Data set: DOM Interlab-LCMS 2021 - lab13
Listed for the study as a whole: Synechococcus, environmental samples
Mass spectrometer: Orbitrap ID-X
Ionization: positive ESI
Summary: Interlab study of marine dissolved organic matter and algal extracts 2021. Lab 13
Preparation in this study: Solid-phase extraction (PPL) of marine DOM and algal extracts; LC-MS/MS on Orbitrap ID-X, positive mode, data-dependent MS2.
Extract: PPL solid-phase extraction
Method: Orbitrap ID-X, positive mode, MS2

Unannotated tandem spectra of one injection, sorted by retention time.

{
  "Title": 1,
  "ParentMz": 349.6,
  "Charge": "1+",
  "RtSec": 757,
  "peakList": [[71.2,232],[85.2,180],[89.1,1000],[95.2,102],[109.2,66],[121.2,74],[133.2,389],[146.9,31],[151.2,186],[177.3,66],[195.3,317],[227.4,79],[289.5,97],[299.5,69],[317.5,198],[349.6,538],[349.6,138]]
}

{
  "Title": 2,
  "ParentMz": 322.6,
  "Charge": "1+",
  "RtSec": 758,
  "peakList": [[71.2,257],[81.2,40],[85.2,213],[89.1,1000],[95.2,32],[97.2,33],[107.2,53],[130.2,110],[133.2,278],[151.2,959],[152.3,34],[263.5,41],[291.5,106],[291.5,64],[305.6,381],[306.6,55],[322.7,17]]
}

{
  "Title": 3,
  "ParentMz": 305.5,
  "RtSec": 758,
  "peakList": [[69.1,23],[71.2,277],[81.2,145],[85.2,226],[89.1,1000],[97.2,171],[107.2,120],[119.2,182],[125.2,218],[131.2,132],[133.2,204],[147.2,159],[151.2,418],[203.3,154],[273.5,303],[305.6,365],[305.6,264]]
}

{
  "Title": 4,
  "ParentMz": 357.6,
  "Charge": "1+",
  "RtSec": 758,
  "peakList": [[67.1,239],[81.2,377],[83.2,187],[95.2,500],[109.2,354],[121.2,213],[123.2,200],[135.3,180],[229.4,244],[247.5,374],[275.5,367],[279.5,1000],[291.5,184],[293.5,420],[309.5,421],[311.5,253]]
}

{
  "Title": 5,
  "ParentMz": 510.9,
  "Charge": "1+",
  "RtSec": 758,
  "peakList": [[71.2,66],[81.2,56],[83.2,65],[85.1,15],[85.2,58],[95.2,100],[97.1,11],[97.2,37],[109.2,64],[123.2,49],[137.3,33],[239.5,271],[240.5,55],[298.6,32],[313.6,1000],[314.6,268],[331.6,380],[332.6,112],[383.7,14],[401.7,47],[402.7,18]]
}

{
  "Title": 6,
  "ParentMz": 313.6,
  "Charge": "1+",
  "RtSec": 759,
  "peakList": [[67.1,49],[69.1,72],[71.2,220],[81.2,108],[83.2,91],[85.2,143],[89.1,31],[95.2,155],[97.2,59],[109.2,86],[123.2,47],[137.3,25],[146.9,8],[257.5,58],[277.5,78],[313.5,27],[313.6,1000],[313.7,9]]
}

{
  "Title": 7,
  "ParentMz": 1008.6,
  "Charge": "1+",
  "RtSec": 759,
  "peakList": [[173.5,104],[173.6,13],[515.8,1000],[515.9,13],[516.8,691]]
}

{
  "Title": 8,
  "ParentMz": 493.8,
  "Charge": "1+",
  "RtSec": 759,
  "peakList": [[69.1,63],[71.2,127],[81.2,118],[83.2,73],[85.2,80],[95.2,199],[97.2,51],[109.2,175],[123.2,84],[193.4,92],[239.5,293],[240.5,64],[257.5,53],[313.6,1000],[314.6,262],[331.6,146],[445.7,43],[453.7,29],[459.8,26],[477.8,20],[493.7,27],[493.8,188],[493.8,52]]
}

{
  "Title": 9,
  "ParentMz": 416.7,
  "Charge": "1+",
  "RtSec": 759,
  "peakList": [[81.2,150],[83.2,127],[85.2,207],[95.2,192],[97.2,158],[107.2,143],[109.2,200],[113.2,204],[121.2,122],[125.2,212],[134.2,743],[137.2,542],[138.2,140],[203.3,142],[251.4,289],[349.6,117],[353.7,61],[356.6,329],[381.7,74],[388.7,115],[416.7,1000]]
}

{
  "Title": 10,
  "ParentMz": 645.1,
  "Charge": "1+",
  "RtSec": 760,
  "peakList": [[81.2,27],[87.1,75],[89.1,1000],[90.2,154],[95.2,35],[109.2,25],[125.2,25],[130.2,39],[131.2,34],[133.2,902],[134.2,204],[173.5,104],[177.3,286],[178.3,76],[221.4,44],[372.6,24],[415.7,25],[416.7,24],[441.7,15],[459.7,419],[460.7,658],[461.7,118],[629.1,17]]
}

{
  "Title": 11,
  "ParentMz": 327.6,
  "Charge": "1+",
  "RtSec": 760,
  "peakList": [[69.1,58],[81.2,84],[93.2,64],[95.2,63],[107.2,49],[109.2,64],[119.2,46],[121.2,52],[123.2,51],[231.4,80],[249.5,284],[259.5,54],[277.5,1000],[278.5,123],[295.5,67],[309.5,58],[327.7,24]]
}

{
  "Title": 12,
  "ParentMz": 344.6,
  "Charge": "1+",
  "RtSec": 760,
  "peakList": [[81.2,67],[93.2,57],[95.2,62],[107.2,69],[109.2,65],[121.2,60],[141.3,65],[231.4,84],[249.5,289],[259.5,55],[277.5,1000],[278.5,168],[295.5,164],[309.5,164],[313.5,115],[327.6,68],[344.7,101]]
}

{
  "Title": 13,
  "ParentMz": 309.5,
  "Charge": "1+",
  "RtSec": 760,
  "peakList": [[59.1,119],[69.1,207],[81.2,178],[95.2,152],[107.2,103],[109.2,143],[121.2,124],[123.2,115],[179.3,115],[193.4,111],[231.4,115],[249.5,278],[259.5,136],[277.5,1000],[291.5,104],[309.5,210]]
}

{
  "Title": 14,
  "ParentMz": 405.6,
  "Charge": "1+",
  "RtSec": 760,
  "peakList": [[67.1,127],[69.1,87],[71.2,114],[81.2,119],[85.1,183],[95.1,107],[95.2,125],[109.2,104],[119.2,109],[121.2,88],[127.2,1000],[133.2,117],[137.2,96],[146.8,47],[149.2,425],[171.3,94],[364.6,115],[373.6,111],[405.7,450],[405.7,52]]
}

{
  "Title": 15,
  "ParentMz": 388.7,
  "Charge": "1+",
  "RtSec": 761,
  "peakList": [[81.2,357],[83.2,288],[95.2,575],[109.2,485],[123.2,453],[187.3,518],[201.3,390],[203.3,450],[215.4,385],[279.5,276],[289.5,395],[293.5,751],[307.5,391],[321.6,358],[339.6,1000],[340.6,257]]
}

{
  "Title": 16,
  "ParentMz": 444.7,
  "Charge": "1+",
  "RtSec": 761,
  "peakList": [[81.2,50],[84.1,100],[95.2,58],[107.2,37],[109.2,53],[118.1,26],[123.2,44],[135.1,211],[136.2,123],[144.2,971],[145.2,39],[146.2,45],[160.2,29],[176.2,1000],[177.2,46],[178.2,157],[217.4,66],[235.4,61],[317.6,84],[327.6,41],[345.6,150],[349.6,51],[363.6,122],[377.6,139],[395.7,68],[402.7,25],[409.7,36],[413.7,24],[427.7,23],[444.7,40],[444.8,49]]
}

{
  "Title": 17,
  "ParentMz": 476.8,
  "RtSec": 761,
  "peakList": [[81.2,110],[95.2,157],[109.2,151],[121.2,145],[133.2,141],[135.1,98],[135.3,140],[136.2,94],[144.2,810],[151.2,112],[161.3,115],[176.2,1000],[177.2,76],[178.2,274],[179.3,107],[194.3,121],[207.3,140],[215.3,110],[235.4,150],[241.4,210],[267.5,105],[427.7,101],[441.7,85],[444.7,80],[459.7,70],[459.8,212],[476.8,120],[476.8,70]]
}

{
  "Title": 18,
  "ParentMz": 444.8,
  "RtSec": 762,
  "peakList": [[81.2,80],[84.1,120],[95.2,123],[109.2,106],[121.2,83],[135.1,241],[135.3,66],[136.2,109],[144.2,1000],[145.2,74],[146.2,44],[176.2,971],[177.2,54],[178.2,182],[317.6,182],[327.6,79],[335.6,97],[345.6,307],[349.6,117],[363.6,265],[377.6,358],[378.6,68],[395.7,219],[396.7,43],[409.7,79],[413.7,47],[427.7,72],[444.7,62]]
}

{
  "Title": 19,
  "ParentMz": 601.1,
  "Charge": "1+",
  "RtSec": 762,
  "peakList": [[87.1,57],[89.1,1000],[90.2,36],[130.2,86],[131.2,29],[133.2,956],[134.2,56],[173.5,36],[177.3,277],[178.3,19],[221.4,74],[239.4,23],[283.5,25],[309.5,19],[327.5,54],[371.6,52],[415.7,984],[416.7,244],[584.0,29],[585.0,17],[600.9,10],[601.1,378]]
}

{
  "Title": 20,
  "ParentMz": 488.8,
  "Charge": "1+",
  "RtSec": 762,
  "peakList": [[71.1,365],[81.2,322],[95.2,438],[105.1,185],[107.2,158],[109.2,353],[121.2,253],[123.2,225],[133.2,173],[135.3,208],[137.3,582],[155.3,724],[173.5,185],[183.3,335],[201.3,168],[236.3,139],[251.4,212],[277.5,166],[383.7,222],[435.7,123],[440.7,189],[453.8,1000],[454.8,426],[458.7,149],[471.8,484],[472.8,235],[488.8,115],[488.8,120],[488.9,120]]
}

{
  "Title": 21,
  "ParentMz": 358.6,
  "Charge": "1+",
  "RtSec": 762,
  "peakList": [[69.1,853],[83.2,434],[95.2,355],[97.2,736],[109.2,346],[111.2,368],[115.2,93],[137.2,291],[155.3,818],[179.3,290],[245.5,231],[263.5,967],[281.5,559],[291.5,828],[309.5,1000],[327.6,918],[341.6,296],[358.7,160]]
}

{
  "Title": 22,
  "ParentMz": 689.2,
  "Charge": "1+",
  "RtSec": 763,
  "peakList": [[87.1,93],[89.1,1000],[90.2,36],[98.0,10],[117.2,23],[130.2,94],[131.2,53],[133.2,961],[134.2,58],[173.5,52],[175.3,34],[177.3,303],[178.3,27],[221.4,56],[239.4,28],[283.5,35],[309.5,25],[415.7,24],[459.7,48],[460.7,16],[503.8,743],[504.8,249],[672.2,26],[673.2,18],[689.2,510]]
}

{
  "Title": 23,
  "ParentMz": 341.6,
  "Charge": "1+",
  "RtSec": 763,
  "peakList": [[69.1,917],[83.2,463],[95.2,354],[97.2,685],[109.2,388],[111.2,355],[121.2,248],[137.2,332],[155.3,634],[179.3,317],[245.5,258],[263.5,884],[281.5,243],[291.5,1000],[309.5,373],[327.6,283],[341.7,152]]
}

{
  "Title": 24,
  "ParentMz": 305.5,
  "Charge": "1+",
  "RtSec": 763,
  "peakList": [[67.1,98],[81.2,135],[95.2,123],[107.2,87],[109.2,123],[123.2,150],[133.2,88],[135.3,79],[137.2,92],[151.3,103],[159.3,80],[165.3,107],[247.5,294],[257.4,128],[275.5,1000],[276.5,89]]
}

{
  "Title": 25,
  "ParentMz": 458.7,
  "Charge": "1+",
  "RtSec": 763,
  "peakList": [[81.2,54],[95.2,121],[109.2,136],[119.2,64],[121.2,86],[123.2,50],[135.3,69],[149.3,76],[158.2,71],[191.4,228],[192.3,89],[205.4,60],[208.3,47],[222.3,205],[236.3,960],[237.3,87],[254.3,31],[315.5,50],[362.6,66],[377.6,54],[380.6,100],[391.7,33],[409.7,58],[426.7,20],[440.7,1000],[441.7,290],[441.8,45],[458.7,189],[458.8,29]]
}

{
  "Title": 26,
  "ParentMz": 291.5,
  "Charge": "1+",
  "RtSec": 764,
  "peakList": [[67.1,183],[79.1,113],[81.2,118],[93.2,170],[95.2,114],[107.2,233],[109.2,152],[121.2,108],[151.3,159],[165.3,1000],[171.3,136],[193.3,241],[245.4,189],[251.3,33],[263.5,124],[291.5,492],[291.5,222]]
}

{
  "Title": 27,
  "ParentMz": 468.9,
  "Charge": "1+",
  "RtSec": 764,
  "peakList": [[71.2,26],[89.1,640],[90.2,34],[95.2,35],[109.2,33],[121.2,26],[123.2,21],[133.2,470],[134.2,24],[135.3,22],[149.2,12],[177.3,162],[195.3,38],[239.4,67],[283.5,1000],[284.5,120],[314.6,21],[401.7,11],[419.7,19],[437.7,12],[451.8,44],[452.8,15],[468.9,42]]
}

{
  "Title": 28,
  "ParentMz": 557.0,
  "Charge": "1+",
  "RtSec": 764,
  "peakList": [[87.1,47],[89.1,887],[90.2,43],[130.2,65],[133.2,840],[134.2,56],[173.5,28],[177.3,258],[178.3,24],[221.4,46],[239.4,21],[283.5,53],[299.6,21],[327.5,51],[355.4,10],[371.6,1000],[372.6,253],[540.0,25],[541.0,11],[557.0,232]]
}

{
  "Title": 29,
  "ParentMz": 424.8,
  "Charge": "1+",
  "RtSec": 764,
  "peakList": [[71.2,58],[81.2,48],[89.1,603],[95.2,49],[107.2,41],[109.2,60],[117.2,121],[121.2,51],[133.2,497],[151.2,60],[163.2,39],[173.5,56],[177.3,71],[195.3,74],[239.4,1000],[240.4,84],[375.7,37],[393.7,38],[407.7,78],[424.7,37]]
}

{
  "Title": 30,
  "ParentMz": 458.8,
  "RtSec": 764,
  "peakList": [[81.2,115],[95.2,210],[109.2,211],[119.2,78],[121.2,129],[123.2,85],[135.3,119],[149.3,129],[158.2,109],[191.4,204],[205.4,98],[222.3,264],[223.3,36],[236.3,999],[237.3,145],[315.5,115],[331.6,106],[359.6,77],[377.6,146],[380.6,134],[391.7,92],[405.7,39],[409.7,172],[440.7,1000],[441.7,585],[441.8,63],[458.7,200]]
}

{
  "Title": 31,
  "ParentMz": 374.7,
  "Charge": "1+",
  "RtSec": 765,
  "peakList": [[81.2,56],[95.2,74],[121.2,65],[205.4,56],[223.4,174],[247.5,83],[265.5,153],[275.5,175],[279.5,127],[293.5,883],[294.5,167],[297.5,73],[311.5,1000],[312.5,181],[325.6,327],[326.6,72]]
}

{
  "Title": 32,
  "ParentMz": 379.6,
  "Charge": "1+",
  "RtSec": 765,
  "peakList": [[81.2,26],[83.2,23],[89.1,96],[93.2,27],[95.2,34],[109.2,31],[121.2,28],[133.2,60],[135.3,27],[173.5,49],[195.3,188],[250.3,29],[319.6,27],[347.6,29],[347.6,35],[363.7,31],[379.6,1000],[379.7,31]]
}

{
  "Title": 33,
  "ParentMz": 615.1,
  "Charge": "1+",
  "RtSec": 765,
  "peakList": [[81.2,55],[83.2,57],[85.2,61],[87.1,81],[89.1,1000],[95.2,64],[97.2,48],[109.2,68],[119.2,64],[121.2,51],[123.2,69],[133.2,892],[134.2,57],[137.2,52],[146.8,32],[146.8,35],[146.9,38],[177.3,344],[191.2,31],[221.4,86],[267.2,31],[415.7,730],[416.7,194],[487.8,37],[598.1,160],[599.1,94],[614.9,78],[615.0,50],[615.1,468]]
}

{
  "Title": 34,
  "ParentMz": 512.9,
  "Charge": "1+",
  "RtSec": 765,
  "peakList": [[89.1,1000],[90.2,196],[95.2,40],[109.2,45],[130.2,90],[133.2,930],[134.2,297],[173.5,49],[177.3,252],[178.3,86],[221.4,42],[239.4,43],[283.5,56],[327.5,780],[328.5,991],[329.5,227],[415.7,22],[447.8,37],[465.8,37],[479.8,25],[496.9,67],[497.9,20]]
}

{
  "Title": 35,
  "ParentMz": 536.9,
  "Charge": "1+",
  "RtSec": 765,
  "peakList": [[81.2,144],[95.2,193],[109.2,126],[121.2,217],[135.3,194],[173.5,168],[247.5,422],[248.5,115],[265.5,1000],[266.5,331],[281.6,191],[282.6,668],[283.5,168],[299.6,225],[339.6,922],[340.6,324],[357.7,686],[358.7,307],[427.7,30],[469.8,36],[487.8,41],[519.8,31],[536.9,54],[536.9,73]]
}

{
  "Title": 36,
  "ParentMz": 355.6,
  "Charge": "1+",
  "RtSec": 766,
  "peakList": [[81.2,103],[85.2,141],[95.2,156],[109.2,103],[113.2,110],[155.3,119],[179.3,121],[181.3,253],[263.5,353],[291.5,1000],[292.5,164],[305.6,131],[309.2,39],[323.5,542],[323.6,118],[324.5,108],[355.6,111],[355.8,217]]
}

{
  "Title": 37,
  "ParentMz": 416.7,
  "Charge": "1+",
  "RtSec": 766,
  "peakList": [[81.2,158],[83.2,130],[95.2,190],[109.2,163],[121.2,124],[135.3,118],[173.5,125],[289.5,243],[299.5,151],[317.5,582],[335.6,146],[349.6,1000],[349.6,163],[350.6,198],[367.6,257],[381.7,66],[385.6,433],[399.7,60],[416.7,74],[416.7,209]]
}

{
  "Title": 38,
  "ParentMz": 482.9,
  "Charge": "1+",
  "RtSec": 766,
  "peakList": [[71.2,69],[81.2,54],[83.2,45],[89.1,804],[95.2,65],[103.1,34],[107.2,42],[109.2,71],[121.2,46],[125.2,54],[133.2,556],[170.3,125],[173.5,96],[177.3,187],[239.4,45],[283.5,1000],[284.5,164],[433.7,25],[433.7,59],[434.7,25],[447.7,25],[447.8,24],[465.8,125],[466.8,55],[482.8,28],[482.9,75]]
}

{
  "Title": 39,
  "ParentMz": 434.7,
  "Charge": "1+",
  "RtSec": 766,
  "peakList": [[81.2,61],[95.2,71],[97.2,58],[107.2,54],[109.2,99],[125.2,58],[143.2,107],[157.3,106],[171.3,1000],[172.3,90],[199.3,372],[229.4,724],[230.4,52],[243.4,95],[299.5,54],[385.6,67],[403.7,37],[417.7,51],[434.7,131],[434.8,65]]
}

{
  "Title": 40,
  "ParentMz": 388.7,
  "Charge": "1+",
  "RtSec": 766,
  "peakList": [[81.2,219],[95.2,346],[109.2,193],[121.2,117],[123.2,114],[135.3,126],[243.5,136],[261.5,246],[279.5,176],[289.5,539],[293.5,549],[307.5,1000],[308.5,187],[339.6,709],[340.6,148],[357.6,192]]
}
